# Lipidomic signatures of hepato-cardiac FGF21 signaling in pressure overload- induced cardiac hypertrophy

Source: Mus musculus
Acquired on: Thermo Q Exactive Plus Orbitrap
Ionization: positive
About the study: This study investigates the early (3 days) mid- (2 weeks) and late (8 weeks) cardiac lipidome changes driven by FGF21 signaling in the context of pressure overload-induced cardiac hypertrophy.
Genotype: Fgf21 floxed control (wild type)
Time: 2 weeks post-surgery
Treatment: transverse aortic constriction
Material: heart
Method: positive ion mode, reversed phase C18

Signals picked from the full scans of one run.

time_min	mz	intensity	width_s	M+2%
14.02	1102.7833	1.7e5	4	-
14.02	854.6991	1.5e5	11	-
14.02	298.3464	8.3e4	58	-
14.02	355.2836	8.2e4	35	-
14.02	772.6585	7.4e4	9	-
14.04	873.7524	1.1e6	6	-
14.04	760.6223	6.6e5	9	11
14.04	640.5874	5.5e5	6	-
14.04	844.6603	3.9e5	9	22
14.04	902.7318	3.1e5	6	-
14.04	838.1805	1.6e5	6	-
14.04	844.1586	1.3e5	5	-
14.06	786.6399	1.3e6	5	-
14.06	772.6238	8.4e5	5	-
14.06	666.6029	7.8e5	5	-
14.06	785.6206	7.6e5	5	-
14.06	828.6824	6.3e5	7	-
14.06	800.6557	2.4e5	4	-
14.06	810.6399	2.0e5	6	-
14.06	876.7149	1.8e5	5	-
14.06	1245.0275	1.5e5	5	-
14.06	339.2887	1.5e5	5	-
14.06	928.7461	1.2e5	5	-
14.06	529.4139	9.1e4	42	-
14.06	267.1587	8.0e4	69	-
14.06	167.1066	7.7e4	42	-
14.09	876.6466	1.4e6	6	-
14.09	537.5353	6.7e5	64	-
14.09	882.6932	8.3e4	17	-
14.09	883.6975	7.8e4	12	-
14.09	684.2033	7.2e4	25	-
14.11	580.6027	5.3e5	9	-
14.11	575.5035	3.1e5	7	-
14.11	866.6607	1.5e5	11	-
14.11	374.3412	1.2e5	142	-
14.14	707.7027	1.4e6	5	-
14.14	692.6666	1.1e6	10	-
14.14	894.6943	1.1e6	8	-
14.14	654.6391	6.7e5	8	-
14.14	737.7404	5.9e5	6	-
14.14	721.7182	5.7e5	13	-
14.14	651.6382	4.7e5	6	-
14.14	874.6530	3.3e5	17	-
14.14	773.6530	2.8e5	8	-
14.14	772.2741	2.1e5	6	-
14.14	921.7131	1.5e5	9	-
14.14	372.2739	1.1e5	123	-
14.14	195.1491	7.4e4	69	-
14.17	828.6476	9.9e5	6	-
14.17	632.6346	3.5e5	9	-
14.17	1054.7834	1.1e5	6	-
14.17	386.2897	9.7e4	77	-
14.20	802.6332	1.8e6	6	11
14.20	834.6789	1.7e6	5	-
14.20	794.6871	1.4e6	5	-
14.20	577.5196	2.7e5	6	-
14.20	1076.7892	2.1e5	5	-
14.20	651.6503	1.2e5	8	-
14.20	156.1382	1.0e5	274	-
14.21	653.6751	5.6e5	56	-
14.21	824.6145	2.0e5	7	-
14.21	152.0705	1.3e5	190	-
14.23	757.7220	4.5e5	4	-
14.23	878.6631	4.4e5	9	-
14.23	874.6298	3.3e5	4	-
14.23	771.7378	2.4e5	3	-
14.24	707.7031	1.1e6	4	-
14.24	692.6671	1.1e6	4	-
14.24	892.6772	2.8e5	8	-
14.24	763.7290	2.6e5	10	-
14.24	871.6796	1.5e5	18	-
14.24	932.7109	7.1e4	4	-
14.26	818.7201	1.2e6	7	-
14.26	839.6988	2.6e5	5	-
14.26	195.1855	7.7e4	77	-
14.28	764.5245	1.1e5	6	-
14.29	180.1381	1.4e5	189	-
14.29	656.5829	1.2e5	17	-
14.29	698.6303	8.7e4	5	-
14.31	828.6491	1.4e6	6	12
14.31	850.6301	2.6e5	5	-
14.31	627.5355	8.1e4	8	-
14.32	650.6460	1.2e6	4	-
14.32	851.6983	5.6e5	7	15
14.32	708.6145	2.4e5	7	-
14.32	846.6383	2.2e5	4	-
14.32	911.7609	1.6e5	4	-
14.32	1074.7899	1.1e5	6	-
14.34	624.6302	1.1e6	5	-
14.34	832.6794	5.0e5	13	-
14.34	882.7091	4.0e5	5	-
14.34	896.7107	2.4e5	12	-
14.34	868.6941	2.3e5	4	-
14.38	858.6951	6.8e5	11	-
14.38	594.6195	1.4e5	7	-
14.39	662.6453	1.2e6	9	-
14.39	644.6344	5.8e5	9	-
14.39	1033.7444	3.3e5	5	-
14.39	1098.8677	1.9e5	3	-
14.39	684.6277	1.8e5	9	-
14.39	1070.8374	1.7e5	3	-
14.39	763.7656	1.6e5	9	-
14.41	694.6823	1.6e6	5	-
14.41	668.6553	1.5e6	5	-
14.41	577.5191	1.0e6	5	-
14.41	1028.7891	9.5e5	8	70
14.41	695.7026	9.1e5	5	-
14.41	575.5036	2.2e5	8	-
14.41	402.2483	9.7e4	70	-
14.41	272.2579	7.5e4	146	-
14.41	184.1696	7.4e4	30	-
14.42	854.6625	7.8e5	6	-
14.42	826.7105	6.5e5	6	-
14.42	786.6376	6.2e5	6	-
14.42	651.5340	4.0e5	6	-
14.42	709.7182	3.8e5	5	-
14.42	848.6936	3.7e5	7	-
14.42	760.6211	3.3e5	6	-
14.42	830.6988	2.6e5	9	-
14.42	817.6516	2.5e5	11	-
14.42	282.2786	2.3e5	7	-
14.42	416.3004	1.9e5	53	-
14.42	153.1385	1.9e5	190	-
14.42	158.1538	1.8e5	178	-
14.42	474.3060	1.4e5	40	-
14.42	176.1280	1.3e5	91	-
14.42	506.3325	1.2e5	31	-
14.42	601.5198	1.2e5	13	-
14.42	460.2904	1.2e5	42	-
14.42	227.1751	1.1e5	93	-
14.42	176.1392	1.1e5	77	-
14.42	430.2797	1.1e5	101	-
14.42	502.3737	1.1e5	85	-
14.42	198.1487	1.1e5	150	-
14.42	474.3424	1.0e5	56	-
14.42	416.2147	9.6e4	30	-
14.42	790.6285	9.5e4	24	-
14.42	169.1334	8.9e4	41	-
14.42	472.3269	8.8e4	62	-
14.42	573.4406	8.4e4	32	-
14.42	488.3581	8.3e4	40	-
14.42	372.2377	8.2e4	39	-
14.42	182.1903	8.1e4	91	-
14.42	352.2326	8.1e4	30	-
14.42	212.2119	8.0e4	60	-
14.42	170.1175	7.7e4	33	-
14.42	441.3616	7.5e4	31	-
14.42	486.3429	7.5e4	40	-
14.42	508.3483	7.3e4	19	-
14.42	372.2225	7.1e4	25	-
14.45	835.5980	1.8e6	7	-
14.45	841.6791	1.3e6	7	-
14.45	624.6284	1.1e6	7	-
14.45	817.6091	6.8e5	7	-
14.45	169.0856	5.8e5	7	-
14.45	151.0751	4.3e5	7	-
14.45	856.7162	4.1e5	7	-
14.45	778.5906	3.6e5	7	-
14.45	360.2379	2.7e5	50	-
14.45	418.2796	2.7e5	52	-
14.45	388.2689	2.6e5	56	-
14.45	603.5344	2.6e5	7	-
14.45	432.2953	2.4e5	70	-
14.45	804.6857	2.3e5	10	-
14.45	839.6689	2.3e5	7	-
14.45	374.2533	2.3e5	53	-
14.45	450.3059	2.2e5	9	-
14.45	195.1227	2.0e5	14	-
14.45	793.5575	1.9e5	7	-
14.45	390.2846	1.9e5	50	-
14.45	320.2063	1.8e5	54	-
14.45	420.2953	1.8e5	53	-
14.45	434.2746	1.8e5	50	-
14.45	430.3161	1.7e5	33	-
14.45	392.2638	1.7e5	50	-
14.45	490.3373	1.7e5	53	-
14.45	300.1442	1.6e5	34	-
14.45	272.1852	1.6e5	26	-
14.45	478.3370	1.5e5	7	-
14.45	444.2954	1.5e5	44	-
14.45	283.1746	1.4e5	329	-
14.45	196.1331	1.4e5	115	-
14.45	358.2585	1.4e5	69	-
14.45	464.3218	1.4e5	31	-
14.45	386.2534	1.3e5	52	-
14.45	504.3530	1.3e5	52	-
14.45	416.2640	1.2e5	56	-
14.45	394.2796	1.2e5	49	-
14.45	420.2588	1.2e5	80	-
14.45	428.3004	1.2e5	44	-
14.45	458.3111	1.2e5	43	-
14.45	370.2583	1.1e5	106	-
14.45	530.3685	1.1e5	7	-
14.45	432.2591	1.1e5	33	-
14.45	153.0909	1.1e5	81	-
14.45	388.2327	1.1e5	40	-
14.45	358.2222	1.1e5	56	-
14.45	418.2433	1.1e5	35	-
14.45	520.3481	1.1e5	40	-
14.45	518.3689	1.1e5	37	-
14.45	532.3843	1.1e5	10	-
14.45	488.3217	1.1e5	40	-
14.45	436.2905	1.1e5	56	-
14.45	238.2124	1.0e5	21	-
14.45	597.6016	1.0e5	35	-
14.45	347.3133	1.0e5	56	-
14.45	227.1275	1.0e5	110	-
14.45	414.3212	1.0e5	31	-
14.45	408.2953	9.7e4	40	-
14.45	209.1171	9.5e4	27	-
14.45	252.2280	9.4e4	26	-
14.45	334.1852	9.3e4	56	-
14.45	346.2583	9.1e4	40	-
14.45	504.3162	9.0e4	35	-
14.45	492.4046	8.7e4	68	-
14.45	444.3318	8.6e4	39	-
14.45	187.1440	8.5e4	36	-
14.45	187.0613	8.4e4	37	-
14.45	352.3052	8.3e4	53	-
14.45	485.3877	8.3e4	59	-
14.45	355.2837	8.1e4	14	-
14.45	459.4751	8.1e4	35	-
14.45	476.2852	7.9e4	23	-
14.45	245.1646	7.8e4	27	-
14.45	384.2742	7.5e4	37	-
14.45	308.1852	7.3e4	21	-
14.49	211.1935	5.1e5	27	-
14.49	884.7099	2.9e5	9	-
14.49	515.4242	2.8e5	37	-
14.49	434.3110	1.6e5	50	-
14.49	376.2689	1.4e5	85	-
14.49	342.2270	7.7e4	78	-
14.49	418.3162	7.3e4	22	-
14.51	642.6040	2.5e5	4	-
14.51	366.2481	1.3e5	59	-
14.51	546.4000	1.0e5	121	-
14.51	696.5075	8.0e4	4	-
14.53	225.2090	4.6e5	14	35
14.53	694.6354	2.7e5	4	-
14.53	880.6796	2.0e5	6	-
14.53	213.1905	1.6e5	31	-
14.53	668.6194	1.3e5	6	-
14.55	812.6967	9.1e4	7	-
14.56	239.2247	2.0e5	29	-
14.58	843.7319	7.6e5	11	15
14.58	362.2531	1.6e5	85	-
14.58	868.6777	1.3e5	6	-
14.58	865.7139	9.1e4	5	-
14.60	846.6950	1.6e6	12	-
14.60	638.6457	8.1e5	4	-
14.60	894.6934	1.6e5	8	-
14.60	800.6469	9.2e4	4	-
14.62	608.6347	7.7e5	4	-
14.62	676.6601	3.9e5	9	-
14.62	168.1017	9.2e4	189	-
14.63	682.6703	2.1e5	6	-
14.63	814.6883	1.4e5	11	-
14.63	1101.8919	9.3e4	8	-
14.63	372.3468	7.1e4	60	-
14.65	672.6260	1.6e6	4	-
14.65	828.6500	1.3e6	4	-
14.65	694.6820	1.3e6	4	-
14.65	723.7335	8.4e5	4	-
14.65	1495.9620	3.1e5	6	-
14.65	840.7280	1.6e5	5	-
14.65	764.5237	1.0e5	7	-
14.65	478.3011	1.0e5	37	-
14.65	180.1017	9.8e4	169	-
14.65	475.2885	7.0e4	13	-
14.68	695.5034	9.8e5	6	-
14.68	1030.7820	4.0e5	5	-
14.68	577.5190	3.9e5	7	-
14.68	872.6911	1.9e5	6	-
14.68	732.6168	1.7e5	5	-
14.68	385.2731	1.2e5	6	-
14.68	364.2323	1.2e5	83	-
14.68	422.2747	1.2e5	68	-
14.68	649.4660	1.0e5	33	-
14.68	356.2428	1.0e5	74	-
14.68	492.3531	8.3e4	24	-
14.68	460.2688	8.0e4	14	-
14.68	316.2114	7.9e4	74	-
14.68	1073.8594	7.6e4	8	-
14.68	219.1378	7.6e4	34	-
14.68	534.3637	7.3e4	32	-
14.68	488.3004	7.3e4	8	-
14.68	922.7261	7.3e4	16	-
14.68	529.4144	7.1e4	31	-
14.69	786.7008	1.9e6	5	13
14.69	800.7166	8.0e5	6	-
14.69	758.6689	5.5e5	6	-
14.69	502.3161	5.4e5	15	-
14.69	898.7276	3.1e5	15	-
14.69	757.6497	1.9e5	6	-
14.69	964.7380	1.6e5	5	-
14.69	772.6848	1.5e5	5	-
14.69	684.6135	1.5e5	26	-
14.69	529.4400	1.2e5	26	-
14.69	603.5351	1.2e5	7	-
14.69	448.3267	1.1e5	43	-
14.69	516.4276	1.0e5	24	-
14.69	458.3475	9.1e4	77	-
14.69	726.6610	8.8e4	9	-
14.69	297.2421	8.1e4	15	-
14.72	390.2482	1.6e5	50	-
14.72	378.2482	1.5e5	59	-
14.72	346.2219	1.4e5	74	-
14.72	344.2426	1.4e5	89	-
14.72	1030.8056	1.3e5	6	-
14.72	330.2637	9.8e4	66	-
14.72	473.3772	9.1e4	24	-
14.72	414.2848	8.7e4	40	-
14.72	450.3576	7.8e4	60	-
14.72	406.2433	7.7e4	16	-
14.73	575.5035	2.1e5	11	-
14.73	888.7074	1.5e5	15	-
14.73	448.2903	1.5e5	52	-
14.73	348.2376	1.4e5	87	-
14.73	460.3267	1.4e5	55	-
14.73	502.4116	1.1e5	25	-
14.73	251.1961	1.1e5	8	-
14.73	348.3256	1.0e5	106	-
14.73	627.5356	1.0e5	14	-
14.73	492.3166	8.2e4	35	-
14.73	380.2640	7.8e4	39	-
14.75	621.4878	6.3e5	12	-
14.75	1438.9723	6.1e5	10	-
14.75	571.4716	4.7e5	8	-
14.75	1058.8127	4.2e5	8	-
14.75	1421.9469	3.6e5	8	-
14.75	651.5354	2.8e5	8	-
14.75	310.3096	2.1e5	18	-
14.75	502.3370	9.6e4	68	-
14.75	446.2747	9.3e4	47	-
14.75	404.3003	9.3e4	80	-
14.79	763.6029	1.8e6	6	-
14.79	1488.9881	1.4e6	10	-
14.79	1471.9605	9.2e5	8	-
14.79	388.2552	8.4e5	6	-
14.79	169.0856	7.1e5	9	-
14.79	590.4272	5.1e5	7	-
14.79	622.4907	4.5e5	8	-
14.79	163.0750	3.7e5	7	-
14.79	789.6774	3.0e5	20	-
14.79	302.3049	2.8e5	261	-
14.79	1462.9722	2.7e5	14	-
14.79	222.1486	2.3e5	105	-
14.79	326.3774	1.7e5	15	-
14.79	208.1330	1.7e5	89	-
14.79	400.2690	1.5e5	96	-
14.82	652.6591	1.6e6	8	-
14.82	816.6479	1.9e5	46	-
14.82	798.6805	1.5e5	13	-
14.85	940.7375	1.3e6	6	-
14.85	650.5106	1.1e6	9	-
14.85	844.6790	3.0e5	10	-
14.85	696.6863	2.9e5	6	-
14.85	860.7091	2.6e5	12	-
14.85	704.5155	1.7e5	129	-
14.85	197.1171	7.0e4	26	-
14.89	646.6514	1.9e6	6	-
14.89	815.6995	1.8e6	29	-
14.89	673.5186	1.2e6	10	-
14.89	751.7647	1.1e6	8	-
14.89	814.6890	8.8e5	16	-
14.89	788.6728	5.5e5	27	-
14.89	758.5687	4.0e5	47	-
14.89	886.7253	3.8e5	14	-
14.89	807.5727	3.7e5	51	-
14.89	787.6039	2.6e5	16	-
14.89	682.5397	2.3e5	10	-
14.89	762.6604	2.2e5	12	-
14.89	734.5691	2.1e5	20	-
14.89	811.6034	1.7e5	28	-
14.89	759.6369	1.5e5	41	-
14.89	773.6527	1.1e5	35	-
14.89	836.6089	1.0e5	24	-
14.92	547.4715	1.7e6	8	-
14.92	1414.9732	1.6e6	6	40
14.92	1397.9471	1.1e6	6	-
14.92	864.7062	7.7e5	14	-
14.92	794.6441	3.6e5	8	-
14.92	838.6915	2.2e5	19	-
14.92	784.5849	1.4e5	28	-
14.92	830.5687	1.1e5	36	-
14.96	892.7160	1.1e6	6	-
14.96	1426.9715	7.1e5	6	-
14.96	941.7190	3.5e5	10	-
14.96	1008.8014	2.8e5	7	-
14.96	226.1798	2.0e5	103	-
14.96	228.1955	1.6e5	212	-
14.96	274.1644	1.6e5	113	-
14.96	701.6013	1.3e5	8	-
14.96	170.0960	1.1e5	20	-
14.99	1042.7831	1.6e6	9	-
14.99	833.4718	9.6e5	9	-
14.99	850.4979	7.3e5	7	-
14.99	851.4818	6.5e5	14	-
14.99	1432.9656	4.0e5	5	-
14.99	369.3503	3.7e5	9	-
